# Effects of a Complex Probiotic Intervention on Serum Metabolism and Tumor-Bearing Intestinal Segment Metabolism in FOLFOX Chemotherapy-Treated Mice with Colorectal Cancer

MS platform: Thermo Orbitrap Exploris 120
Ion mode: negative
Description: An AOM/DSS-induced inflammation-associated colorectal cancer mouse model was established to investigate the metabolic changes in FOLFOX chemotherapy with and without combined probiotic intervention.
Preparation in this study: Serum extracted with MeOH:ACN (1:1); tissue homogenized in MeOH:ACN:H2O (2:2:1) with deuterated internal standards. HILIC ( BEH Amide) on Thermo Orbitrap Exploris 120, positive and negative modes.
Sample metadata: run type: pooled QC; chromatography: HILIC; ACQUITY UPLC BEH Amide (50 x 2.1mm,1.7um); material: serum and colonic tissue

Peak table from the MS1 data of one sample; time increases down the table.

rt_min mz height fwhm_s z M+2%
3.34 592.485 3.7e5 4 - -
3.34 177.040 3.7e5 3 - -
3.34 586.018 3.6e5 3 - -
3.34 916.009 3.1e5 3 - -
3.34 94.980 3.1e5 5 - -
3.34 528.064 3.0e5 3 - -
3.34 624.057 2.9e5 3 - -
3.34 757.481 2.8e5 3 - -
3.34 251.096 2.3e5 5 - -
3.34 812.020 2.3e5 3 - -
3.34 274.039 2.3e5 4 - -
3.34 116.972 2.0e5 6 - -
3.34 616.494 2.0e5 6 - -
3.34 976.031 1.9e5 3 - -
3.34 221.066 1.8e5 5 - -
3.34 610.067 1.8e5 3 - -
3.34 504.016 1.8e5 3 - -
3.34 198.049 1.7e5 4 - -
3.34 769.964 1.6e5 3 - -
3.34 415.305 1.6e5 109 - -
3.34 385.234 1.5e5 6 - -
3.35 191.019 1.3e6 3 - -
3.35 172.957 1.2e6 5 - -
3.35 75.008 9.5e5 3 - -
3.35 154.947 9.2e5 5 - -
3.35 165.040 8.6e5 4 - -
3.35 173.008 8.2e5 3 - -
3.35 147.029 7.0e5 3 - -
3.35 171.077 6.9e5 2 - -
3.35 99.008 6.9e5 5 1 -
3.35 155.020 6.9e5 5 - -
3.35 199.000 6.4e5 3 - -
3.35 292.066 5.8e5 3 - -
3.35 285.048 5.2e5 3 - -
3.35 254.006 4.6e5 5 - -
3.35 670.001 4.6e5 3 - -
3.35 142.998 4.3e5 3 - -
3.35 182.031 4.2e5 13 - -
3.35 299.016 3.9e5 3 - -
3.35 158.043 3.8e5 3 - -
3.35 160.025 3.2e5 2 - -
3.35 551.484 3.1e5 4 - -
3.35 141.060 3.0e5 5 - -
3.35 284.017 2.9e5 5 - -
3.35 233.029 2.7e5 5 - -
3.35 162.980 2.6e5 3 - -
3.35 593.474 2.5e5 5 - -
3.35 112.986 2.4e5 11 - -
3.35 645.468 2.3e5 4 - -
3.35 686.470 2.3e5 4 - -
3.35 193.034 2.2e5 7 - -
3.35 111.008 2.0e5 5 - -
3.35 102.019 1.9e5 5 - -
3.35 687.460 1.9e5 3 - -
3.35 468.043 1.9e5 3 - -
3.35 675.979 1.8e5 3 - -
3.35 705.000 1.8e5 3 - -
3.36 606.968 5.9e5 11 - -
3.36 546.472 2.7e5 12 - -
3.36 329.986 1.7e5 15 - -
3.37 191.067 1.7e6 3 - -
3.37 598.952 1.2e6 10 - -
3.37 131.034 6.5e5 3 - -
3.37 651.935 3.6e5 11 - -
3.38 577.946 3.4e5 12 - -
3.38 483.964 2.2e5 13 - -
3.38 810.881 1.6e5 8 - -
3.40 246.980 2.0e6 15 1 -
3.40 220.118 1.3e6 3 - -
3.40 131.046 8.4e5 3 - -
3.40 704.916 5.5e5 9 1 -
3.40 146.082 3.4e5 3 - -
3.40 429.036 3.3e5 3 - -
3.40 569.932 3.2e5 8 - -
3.40 347.032 2.9e5 3 - -
3.40 658.972 2.9e5 13 - -
3.40 352.944 2.4e5 9 - -
3.40 654.093 2.1e5 3 - -
3.40 744.909 1.6e5 9 - -
3.41 85.029 1.9e6 3 - -
3.41 532.981 1.4e6 14 - -
3.41 450.978 1.4e6 15 1 -
3.41 368.975 9.5e5 11 1 -
3.41 516.950 8.4e5 10 - -
3.41 101.980 4.3e5 15 - -
3.41 524.965 4.0e5 12 - -
3.41 204.970 3.5e5 11 - -
3.41 536.946 2.9e5 8 - -
3.41 316.042 2.7e5 5 - -
3.41 663.915 2.7e5 7 - -
3.41 528.930 2.6e5 8 - -
3.41 599.453 2.3e5 11 2 -
3.41 548.927 2.0e5 7 - -
3.41 671.931 1.9e5 12 - -
3.41 681.958 1.9e5 13 - -
3.41 475.948 1.6e5 8 - -
3.41 100.985 1.4e5 11 - -
3.42 557.951 5.6e5 9 2 -
3.42 286.973 5.6e5 11 - -
3.42 504.969 4.9e5 13 - -
